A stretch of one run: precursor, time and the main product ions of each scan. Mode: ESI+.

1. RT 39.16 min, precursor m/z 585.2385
{"peaks": [[211.1485, 37], [340.0343, 25], [360.9857, 1], [369.2967, 1], [371.3993, 1], [372.2946, 1], [399.3145, 2], [419.2795, 2], [441.3780, 1], [442.3148, 1], [445.5205, 7], [446.5363, 1], [471.4752, 1], [472.5191, 11], [473.4539, 3], [475.3991, 3], [495.4202, 1], [497.3908, 3], [500.2763, 2], [523.4966, 1], [525.4240, 4], [527.3313, 2], [529.5464, 2], [539.5601, 1], [543.3939, 1], [549.6191, 1], [563.1615, 1], [566.5737, 9], [568.1180, 100], [568.7635, 5], [576.5854, 1]]}

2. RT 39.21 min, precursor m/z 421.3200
{"peaks": [[71.0746, 7], [72.0973, 5], [85.0744, 14], [86.0938, 9], [123.1380, 4], [127.0334, 37], [128.1141, 31], [129.1444, 6], [141.0689, 4], [148.9745, 13], [149.9695, 5], [151.1859, 4], [193.1896, 4], [239.2074, 4], [261.2468, 5], [262.1375, 4], [275.3303, 14], [276.1632, 41], [277.1755, 60], [291.1980, 10], [293.3354, 7], [294.2219, 15], [295.1547, 29], [307.2889, 5], [309.0140, 4], [339.0464, 5], [347.3951, 4], [361.3290, 10], [363.1747, 7], [365.2998, 4], [376.4573, 5], [377.3848, 6], [385.3162, 12], [402.6651, 4], [403.4362, 100], [404.4520, 23]]}

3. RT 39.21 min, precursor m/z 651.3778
{"peaks": [[184.0735, 5], [483.1947, 6], [539.2554, 93], [595.3181, 100], [651.3808, 40]]}

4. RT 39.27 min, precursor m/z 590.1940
{"peaks": [[197.7760, 4], [240.2552, 6], [277.1187, 6], [284.2706, 3], [320.8556, 3], [334.3172, 5], [364.3611, 3], [370.7707, 3], [394.4612, 3], [403.4362, 3], [427.3863, 3], [429.3453, 3], [436.4668, 3], [447.2513, 4], [449.5351, 3], [476.6562, 4], [496.5132, 4], [500.5312, 3], [505.2131, 15], [517.4456, 3], [529.6024, 7], [530.5812, 6], [531.8081, 6], [532.5207, 11], [543.5854, 3], [544.4407, 3], [545.3587, 3], [546.0149, 3], [547.1823, 3], [554.8176, 6], [555.5944, 4], [558.5358, 4], [559.5809, 3], [571.6111, 35], [572.5228, 31], [573.5396, 100]]}

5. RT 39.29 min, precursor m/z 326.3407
{"peaks": [[97.1291, 4], [99.1193, 10], [129.0070, 4], [141.1006, 3], [175.0256, 5], [207.1090, 4], [209.1087, 4], [211.0313, 4], [214.2434, 3], [217.8579, 3], [222.2112, 3], [223.1804, 7], [227.2047, 4], [238.3019, 7], [240.9927, 3], [244.2633, 3], [250.9490, 48], [253.1325, 3], [263.1337, 8], [263.9831, 3], [266.1317, 30], [267.1591, 21], [268.2395, 6], [269.1577, 2], [276.3402, 2], [280.1881, 7], [282.0746, 4], [283.3547, 4], [284.2228, 12], [285.1207, 7], [290.2868, 5], [291.2933, 10], [296.7812, 6], [299.3065, 4], [308.2430, 100], [309.1823, 38]]}

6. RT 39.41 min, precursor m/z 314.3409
{"peaks": [[296.3018, 100], [297.2220, 1]]}

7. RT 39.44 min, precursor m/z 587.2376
{"peaks": [[137.0610, 3], [140.1109, 3], [211.2149, 26], [212.2668, 11], [267.2167, 3], [305.3528, 3], [335.2738, 3], [340.0529, 4], [341.1266, 3], [342.0841, 16], [389.2460, 2], [415.7455, 3], [447.4480, 19], [455.2396, 3], [471.5725, 2], [473.3895, 4], [474.5269, 30], [475.4721, 17], [488.0898, 3], [501.7784, 3], [502.4138, 4], [503.0782, 3], [525.5847, 2], [526.6592, 3], [527.4510, 13], [528.5284, 4], [529.6427, 11], [531.5660, 3], [543.3231, 3], [551.6260, 4], [552.3378, 5], [568.4695, 17], [569.5499, 40], [570.2780, 100], [571.0458, 3], [578.5248, 4]]}

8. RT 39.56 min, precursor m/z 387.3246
{"peaks": [[135.1052, 1], [173.0447, 11], [201.1260, 100], [202.0027, 2], [219.2189, 7], [331.2975, 7], [369.3757, 7], [370.3764, 3]]}

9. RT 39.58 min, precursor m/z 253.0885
{"peaks": [[59.0888, 17], [97.1104, 3], [98.1059, 2], [111.0494, 2], [113.0817, 4], [115.1193, 4], [123.1105, 4], [125.0869, 3], [129.1472, 2], [136.1001, 2], [137.1663, 4], [138.1261, 8], [139.0231, 3], [149.1291, 2], [151.1642, 10], [155.1590, 3], [157.0937, 2], [165.1421, 9], [169.0477, 7], [175.0595, 3], [177.0715, 2], [178.1819, 5], [179.1164, 5], [189.2440, 3], [193.1250, 40], [195.0286, 72], [196.2487, 24], [197.1850, 9], [206.1129, 2], [207.2224, 9], [211.0764, 71], [217.2471, 17], [225.2375, 7], [234.2611, 2], [235.1891, 100], [236.2321, 11]]}

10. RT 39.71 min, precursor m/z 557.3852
{"peaks": [[249.2523, 7], [289.3034, 5], [293.2789, 10], [298.2676, 6], [363.3479, 9], [369.3022, 6], [374.1892, 6], [405.3596, 5], [409.3863, 10], [411.4431, 6], [417.3312, 7], [427.0973, 6], [441.1621, 10], [447.2981, 6], [450.8198, 5], [460.4868, 7], [463.4015, 8], [471.8283, 9], [472.6519, 14], [475.2482, 9], [495.0103, 12], [497.2221, 34], [499.4699, 35], [501.4737, 11], [511.6054, 11], [514.5599, 11], [516.2510, 6], [521.3651, 7], [522.4244, 13], [523.5479, 6], [529.7618, 7], [538.7047, 29], [539.5016, 100], [540.5285, 78], [545.7452, 7], [549.0187, 30]]}

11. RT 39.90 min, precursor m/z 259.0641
{"peaks": [[81.0334, 5], [137.1539, 7], [145.1601, 9], [149.0870, 17], [156.8889, 17], [158.9331, 29], [172.2014, 6], [173.1482, 19], [175.1706, 19], [176.1078, 2], [177.2295, 7], [185.0815, 19], [186.1695, 2], [189.0729, 11], [199.1656, 26], [200.2013, 22], [201.0716, 27], [203.1491, 5], [213.1886, 11], [214.1802, 8], [215.0616, 20], [217.1057, 100], [222.8115, 7], [229.1706, 13], [230.1877, 18], [231.2945, 5], [240.2911, 17], [241.1895, 94], [242.1731, 58]]}

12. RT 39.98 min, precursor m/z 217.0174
{"peaks": [[111.0373, 4], [114.9658, 5], [121.0320, 2], [123.0774, 3], [125.1627, 2], [129.0874, 2], [129.9469, 1], [135.0725, 1], [143.0783, 4], [147.0890, 1], [155.0536, 49], [157.0369, 100], [157.9431, 2], [160.8876, 7], [173.0395, 77], [175.0256, 21], [175.9946, 19], [189.0738, 14], [193.9312, 2], [198.1572, 5], [199.0406, 49], [200.1333, 2]]}

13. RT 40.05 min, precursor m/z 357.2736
{"peaks": [[128.9539, 3], [144.9281, 1], [197.1187, 1], [210.1367, 1], [232.1692, 3], [282.2244, 1], [304.1791, 1], [316.8569, 3], [338.3735, 2], [349.0475, 1], [357.2739, 100]]}

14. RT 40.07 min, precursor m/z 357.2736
{"peaks": [[111.1334, 7], [118.0221, 6], [123.1509, 9], [125.0107, 10], [128.8502, 8], [143.1256, 15], [175.1774, 9], [189.1602, 6], [209.1081, 10], [213.2572, 9], [217.1316, 11], [221.1236, 13], [223.1303, 6], [227.2171, 9], [232.2380, 53], [251.1376, 8], [259.2814, 19], [267.3157, 22], [269.1396, 19], [270.2262, 7], [271.1853, 20], [273.1049, 15], [281.1706, 7], [283.2894, 51], [297.2002, 29], [299.0992, 28], [300.3426, 30], [301.2632, 12], [309.3711, 6], [311.2288, 21], [315.3699, 17], [322.3326, 10], [330.0797, 7], [339.3361, 100], [340.3046, 26], [347.7903, 21]]}

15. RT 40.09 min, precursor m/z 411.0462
{"peaks": [[123.0315, 2], [137.0812, 2], [154.0790, 2], [179.0286, 3], [180.1312, 2], [216.9270, 100], [239.2952, 2], [263.1286, 2], [268.3158, 2], [284.3024, 3], [295.1862, 2], [309.1566, 2], [312.2631, 3], [323.2168, 2], [326.3877, 3], [327.1179, 4], [329.2578, 3], [336.3395, 3], [337.2789, 2], [345.4102, 3], [350.2657, 4], [351.2390, 20], [353.2940, 5], [355.2939, 2], [364.3087, 10], [365.3238, 6], [366.1955, 2], [368.3152, 2], [369.2563, 6], [374.3669, 3], [375.3334, 5], [381.3304, 2], [382.4615, 5], [392.3749, 26], [393.2732, 33], [394.2849, 4]]}

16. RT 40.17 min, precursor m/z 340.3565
{"peaks": [[121.0327, 2], [135.1246, 2], [137.0999, 2], [141.1630, 1], [150.0854, 1], [181.0657, 2], [199.2044, 1], [210.0289, 2], [212.1167, 1], [221.2654, 2], [241.1775, 1], [249.0459, 1], [252.1480, 3], [264.2754, 2], [265.2706, 3], [266.3169, 2], [268.2729, 2], [277.2089, 2], [280.3074, 14], [281.0345, 2], [284.3358, 100], [287.3084, 2], [294.2422, 1], [296.3676, 45], [298.2973, 4], [308.2342, 1], [322.3144, 19], [323.2568, 16], [324.9951, 5]]}

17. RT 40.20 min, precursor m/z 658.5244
{"peaks": [[138.0141, 5], [363.3277, 3], [475.4283, 58], [476.5092, 2], [504.3628, 2], [518.4000, 1], [546.4355, 100], [547.5392, 2], [598.5385, 1], [599.5214, 2], [612.5858, 1], [630.5653, 10], [631.5350, 1], [640.6377, 3], [641.5237, 3], [643.5204, 2]]}

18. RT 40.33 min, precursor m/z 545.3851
{"peaks": [[219.1770, 6], [220.1640, 5], [233.2234, 4], [318.3011, 5], [377.4099, 4], [383.3472, 7], [386.3726, 5], [397.3878, 3], [405.2435, 9], [419.3799, 5], [431.1901, 4], [443.3761, 4], [457.3682, 10], [459.9046, 4], [460.7511, 4], [461.4227, 4], [467.4592, 4], [471.4951, 4], [481.0907, 5], [482.5759, 12], [484.4790, 5], [485.4497, 8], [486.6527, 10], [487.4259, 8], [489.5792, 13], [500.5698, 10], [501.3267, 3], [502.3941, 7], [503.4460, 4], [509.3644, 11], [510.4157, 9], [515.5779, 4], [526.5592, 13], [527.5148, 100], [528.6289, 16], [536.7316, 8]]}

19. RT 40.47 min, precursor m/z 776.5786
{"peaks": [[183.9482, 100], [184.9263, 2], [390.2267, 2], [392.2155, 2], [512.3926, 2], [575.0302, 1], [577.5997, 15], [591.6630, 20], [614.6057, 3], [646.0291, 1], [670.5063, 2], [691.2899, 2], [716.5819, 1], [717.7820, 2], [733.4753, 2], [742.7032, 2], [758.6269, 56], [759.7336, 2]]}

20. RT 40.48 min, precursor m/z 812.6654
{"peaks": [[120.9660, 5], [184.0734, 10], [207.9981, 9], [263.0832, 1], [319.1455, 15], [326.3417, 66], [375.2082, 100], [431.2709, 30], [487.3323, 3], [605.5526, 1]]}

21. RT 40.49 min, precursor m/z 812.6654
{"peaks": [[207.9811, 2], [326.3144, 43], [375.2109, 4], [431.2562, 19], [487.3248, 100], [488.0022, 3], [605.6784, 1], [627.5651, 8], [725.5432, 1]]}

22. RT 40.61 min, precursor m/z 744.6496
{"peaks": [[120.9661, 24], [123.1165, 2], [124.9998, 3], [128.9526, 3], [153.9538, 2], [184.0733, 100], [195.0027, 2], [211.7944, 2], [285.2433, 11], [286.2453, 8], [311.2581, 11], [312.2611, 11], [313.2738, 12], [314.2766, 9], [339.2903, 8], [340.2919, 5], [435.6577, 2], [608.0454, 2], [619.6125, 2], [729.9859, 2]]}

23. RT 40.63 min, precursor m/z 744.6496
{"peaks": [[183.9640, 76], [286.3035, 8], [312.2958, 6], [314.2152, 10], [339.3002, 8], [405.1696, 69], [406.3505, 36], [431.2745, 85], [432.2440, 100], [433.2584, 87], [434.3283, 78], [459.2625, 67], [460.3604, 76], [461.3849, 4], [504.2684, 7], [529.5569, 4], [583.5256, 7], [601.2650, 4], [603.6541, 15], [628.5668, 5], [632.5840, 5], [641.2989, 10], [642.4685, 5], [660.4956, 6], [670.5750, 7], [684.5790, 10], [685.6189, 40], [686.7159, 10], [693.5184, 6], [698.7586, 4], [700.2146, 8], [701.5604, 11], [714.5090, 6], [719.4518, 7], [726.5818, 49], [727.5533, 22]]}

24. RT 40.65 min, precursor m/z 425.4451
{"peaks": [[100.0671, 36], [123.0332, 8], [137.8661, 4], [139.1084, 5], [149.1004, 3], [151.0661, 3], [177.0058, 4], [211.1436, 4], [231.2086, 5], [257.1573, 4], [270.3057, 6], [271.2632, 8], [277.2084, 6], [281.2419, 4], [299.1814, 4], [301.2763, 3], [310.3597, 10], [311.2610, 8], [322.3924, 4], [326.3634, 99], [337.3118, 6], [340.2683, 5], [341.1419, 5], [343.0704, 6], [351.2623, 8], [359.4442, 7], [363.2518, 4], [365.3039, 27], [367.1990, 13], [368.1069, 4], [371.2584, 5], [378.8647, 4], [383.2174, 13], [384.1466, 4], [407.3431, 100], [408.3214, 21]]}

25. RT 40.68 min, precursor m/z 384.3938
{"peaks": [[103.1413, 9], [127.1037, 2], [170.1660, 1], [175.1059, 7], [181.1646, 1], [215.2340, 1], [226.2704, 2], [240.0132, 2], [243.1853, 1], [248.1793, 1], [254.0441, 2], [255.2122, 1], [256.0667, 1], [269.2681, 1], [297.2470, 2], [298.6714, 4], [300.3638, 3], [301.9729, 2], [303.3211, 2], [310.3625, 82], [311.1794, 1], [324.2354, 5], [326.3594, 4], [327.1250, 4], [328.2581, 2], [331.2711, 1], [336.6628, 2], [337.3405, 13], [338.3716, 3], [340.7404, 1], [342.4019, 4], [349.3994, 4], [352.4178, 1], [354.3714, 3], [366.3738, 100], [367.4050, 21]]}

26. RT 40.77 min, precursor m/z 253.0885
{"peaks": [[83.0453, 1], [95.0845, 2], [109.0789, 4], [123.1009, 4], [129.0677, 1], [133.0975, 1], [135.0935, 2], [138.1224, 5], [138.9527, 5], [147.1681, 1], [151.0040, 3], [155.0332, 2], [159.1632, 1], [161.1876, 1], [167.1030, 4], [169.0334, 3], [171.1845, 2], [175.0964, 3], [177.1442, 6], [181.2026, 2], [182.1934, 1], [183.0928, 1], [192.9718, 45], [194.1032, 5], [195.0200, 55], [196.0672, 27], [197.0332, 3], [207.1262, 5], [211.0211, 51], [212.1720, 2], [217.1783, 19], [221.1696, 3], [225.2570, 3], [235.1571, 100], [236.1433, 14]]}

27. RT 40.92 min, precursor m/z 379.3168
{"peaks": [[97.1210, 6], [109.0599, 4], [123.0616, 4], [137.1099, 5], [139.0419, 3], [151.1349, 5], [165.1241, 3], [177.2193, 5], [179.1859, 4], [207.1492, 6], [209.1179, 3], [211.2272, 4], [221.2761, 3], [225.2017, 6], [235.2556, 4], [249.1930, 5], [251.2178, 5], [253.2087, 9], [267.2129, 7], [276.1577, 3], [281.3330, 8], [283.2817, 3], [291.3414, 8], [295.2250, 6], [297.0298, 5], [305.3759, 5], [309.3095, 3], [319.2840, 12], [320.2091, 3], [321.3134, 5], [335.3982, 6], [337.2538, 4], [343.2815, 13], [347.3036, 4], [361.3698, 100], [362.3391, 15]]}

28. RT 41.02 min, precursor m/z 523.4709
{"peaks": [[109.0791, 3], [123.1628, 2], [137.1078, 1], [193.1873, 2], [211.2663, 9], [239.2215, 9], [369.4420, 32], [401.2073, 6], [438.1302, 2], [441.3683, 2], [449.4491, 2], [461.1522, 1], [463.4319, 3], [465.5125, 1], [467.4856, 1], [480.3942, 4], [487.4996, 2], [505.4563, 100], [506.4864, 6]]}

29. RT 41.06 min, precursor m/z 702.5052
{"peaks": [[183.9965, 100], [184.9849, 3], [257.1982, 1], [339.3178, 5], [364.3951, 11], [365.2794, 2], [427.3206, 1], [459.0651, 4], [460.3342, 1], [471.2478, 1], [484.4728, 1], [485.4114, 2], [494.5306, 2], [497.2014, 3], [501.4640, 1], [502.6859, 1], [503.4052, 1], [590.5059, 31], [601.5900, 1], [604.6190, 2], [613.6553, 1], [617.2821, 5], [618.3734, 2], [641.2057, 3], [642.6427, 3], [643.5826, 10], [644.6312, 8], [658.2408, 3], [660.4106, 1], [661.8376, 1], [666.4537, 2], [667.6254, 2], [684.6111, 11], [685.6016, 12], [688.5851, 1], [693.6759, 1]]}

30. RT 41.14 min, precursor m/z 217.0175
{"peaks": [[91.0646, 1], [97.1359, 1], [105.0952, 2], [111.0491, 5], [115.0939, 9], [128.9781, 11], [132.9537, 1], [147.0405, 5], [154.9794, 55], [157.1058, 100], [158.1756, 6], [161.2026, 4], [171.1984, 2], [173.0485, 55], [175.1415, 10], [176.1515, 10], [181.2143, 6], [189.1163, 6], [199.1316, 55], [200.1531, 4]]}

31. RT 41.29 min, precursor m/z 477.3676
{"peaks": [[123.1328, 4], [205.2086, 3], [231.1611, 2], [269.2459, 2], [276.0600, 2], [293.0620, 2], [306.3486, 2], [328.9593, 2], [337.2242, 2], [347.2242, 2], [351.2974, 2], [361.2566, 4], [374.3103, 2], [375.0746, 2], [376.7366, 2], [377.8098, 2], [392.1873, 5], [393.1105, 4], [403.3542, 6], [406.4159, 2], [417.4101, 16], [418.4211, 3], [419.4280, 15], [420.2856, 2], [421.3817, 5], [422.1744, 2], [431.6664, 4], [432.8204, 2], [433.5045, 3], [444.2339, 3], [449.4587, 2], [458.4832, 12], [459.4664, 100], [460.3591, 33], [461.3488, 2], [468.7040, 5]]}

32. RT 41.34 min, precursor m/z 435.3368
{"peaks": [[85.0415, 24], [99.0249, 9], [100.0802, 6], [108.9952, 10], [127.0143, 35], [127.9978, 26], [141.0875, 36], [142.1612, 32], [148.9199, 8], [151.1949, 5], [275.2231, 7], [276.1068, 21], [277.1590, 16], [289.1666, 9], [290.2103, 18], [291.1888, 21], [294.1916, 14], [295.1963, 14], [307.2754, 6], [308.2634, 14], [309.1409, 19], [321.1171, 12], [322.9375, 16], [349.8185, 5], [351.1435, 5], [369.1487, 8], [375.3010, 11], [376.2347, 6], [377.3383, 29], [391.2292, 7], [393.3673, 11], [399.3600, 12], [407.3964, 5], [416.4956, 12], [417.3856, 100], [418.2787, 11]]}

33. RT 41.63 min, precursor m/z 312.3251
{"peaks": [[81.0723, 7], [83.0108, 4], [96.9927, 3], [123.0857, 6], [127.0419, 4], [135.0893, 5], [136.0150, 4], [137.1153, 5], [142.0113, 4], [149.0912, 4], [157.0763, 4], [183.0639, 4], [195.1818, 3], [197.0779, 6], [212.2404, 4], [219.2570, 4], [220.1956, 25], [226.2797, 8], [227.0180, 4], [228.1809, 4], [230.2589, 3], [234.1663, 4], [238.2511, 11], [239.2856, 3], [249.3127, 4], [251.9344, 15], [253.1013, 11], [254.0455, 5], [267.2206, 10], [268.1802, 6], [270.2154, 5], [271.1662, 5], [278.0891, 5], [284.2751, 4], [294.1620, 100], [295.2450, 38]]}

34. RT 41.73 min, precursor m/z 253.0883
{"peaks": [[59.0422, 23], [81.0957, 4], [83.0485, 4], [109.0732, 2], [113.0360, 3], [115.1384, 2], [121.0904, 4], [126.9548, 2], [135.1114, 3], [137.1071, 5], [139.1766, 3], [151.1534, 6], [156.0993, 2], [165.1815, 2], [167.1389, 2], [169.1246, 3], [171.1720, 3], [175.0682, 6], [177.1016, 8], [178.1963, 2], [179.0532, 5], [180.1670, 2], [181.1917, 2], [189.2115, 2], [193.0562, 53], [195.0868, 62], [196.2376, 27], [197.1879, 5], [207.0848, 8], [211.0269, 71], [212.0775, 2], [217.2248, 22], [227.1817, 3], [235.1707, 100], [236.1703, 15], [236.9783, 3]]}

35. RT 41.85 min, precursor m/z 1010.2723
{"peaks": [[340.0122, 12], [608.2556, 1], [636.2938, 100], [636.9268, 4], [653.5840, 2], [654.3779, 29], [656.0685, 1], [865.7748, 2], [867.8063, 2], [925.7745, 2], [928.9316, 1], [950.8134, 2], [980.4453, 1], [992.6459, 3], [993.2834, 4], [1001.4420, 1]]}

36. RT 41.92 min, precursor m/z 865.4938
{"peaks": [[463.2918, 48], [464.2937, 9], [481.2734, 4], [509.2939, 100], [510.2714, 22], [511.3793, 2], [515.4638, 1], [527.2866, 4], [528.4290, 2], [806.8515, 1], [847.6366, 6], [848.5966, 2]]}

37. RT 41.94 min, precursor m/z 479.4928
{"peaks": [[123.0114, 1], [137.0103, 1], [140.0678, 100], [141.0381, 7], [225.1522, 1], [307.2078, 2], [339.2965, 1], [353.2794, 1], [374.3705, 1], [375.1381, 1], [379.1445, 1], [384.7820, 1], [394.3976, 1], [395.3536, 2], [406.4901, 4], [409.3779, 1], [418.4075, 1], [419.4377, 6], [420.4117, 3], [421.2913, 4], [422.4054, 2], [428.9970, 2], [433.4055, 4], [434.3849, 16], [435.3315, 4], [444.0097, 1], [447.4554, 2], [451.4654, 2], [461.4040, 42], [462.4442, 15], [463.5202, 3], [467.7960, 2]]}

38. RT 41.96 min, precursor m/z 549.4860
{"peaks": [[121.1225, 2], [123.0571, 2], [134.9737, 2], [136.9843, 3], [149.0321, 3], [151.0431, 2], [163.0657, 2], [211.1092, 13], [247.2359, 9], [251.0385, 2], [265.2305, 34], [321.2113, 8], [377.4086, 4], [391.2517, 2], [395.4755, 25], [396.3321, 2], [399.7609, 2], [409.2287, 2], [423.1248, 2], [437.4573, 3], [453.0491, 2], [461.3504, 3], [465.0511, 2], [475.3120, 8], [476.2517, 2], [488.9714, 4], [489.5800, 7], [490.6746, 2], [491.5297, 5], [493.3796, 4], [513.3969, 6], [531.3809, 100], [532.3817, 18], [533.4000, 2], [541.2100, 11], [549.4793, 50]]}

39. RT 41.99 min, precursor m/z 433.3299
{"peaks": [[83.1152, 2], [85.0583, 54], [99.0520, 21], [127.0398, 76], [139.8379, 1], [141.0558, 85], [148.9462, 15], [166.9679, 3], [273.1197, 1], [275.0650, 79], [289.0685, 100], [293.1433, 41], [307.1593, 39], [321.0820, 2], [415.3654, 5], [416.3107, 1]]}

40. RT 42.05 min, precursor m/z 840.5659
{"peaks": [[207.9501, 8], [402.2048, 5], [416.0494, 5], [426.4805, 5], [437.2914, 19], [438.3192, 9], [461.1463, 8], [463.2436, 12], [485.2316, 22], [487.3594, 8], [502.9895, 7], [509.3376, 20], [510.3212, 33], [529.2785, 6], [633.6318, 19], [635.6381, 8], [641.7626, 9], [655.7152, 100], [657.5082, 8], [685.2797, 5], [697.6310, 5], [742.7498, 8], [748.8176, 5], [755.5944, 34], [758.3822, 8], [780.9077, 8], [781.6967, 47], [782.6522, 56], [802.5682, 12], [804.7722, 11], [805.6879, 9], [806.6999, 15], [822.6159, 58], [823.5007, 16], [824.8027, 6], [832.0059, 6]]}

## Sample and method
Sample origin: Homo sapiens
MS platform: LTQ Orbitrap Velos
Preparation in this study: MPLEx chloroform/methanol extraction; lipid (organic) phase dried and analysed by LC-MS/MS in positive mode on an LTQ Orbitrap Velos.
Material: Calu-3 2B4 cells
Treatment: icMERS-CoV infection
Time: 0 hours
Method: lipidomics, positive mode
Data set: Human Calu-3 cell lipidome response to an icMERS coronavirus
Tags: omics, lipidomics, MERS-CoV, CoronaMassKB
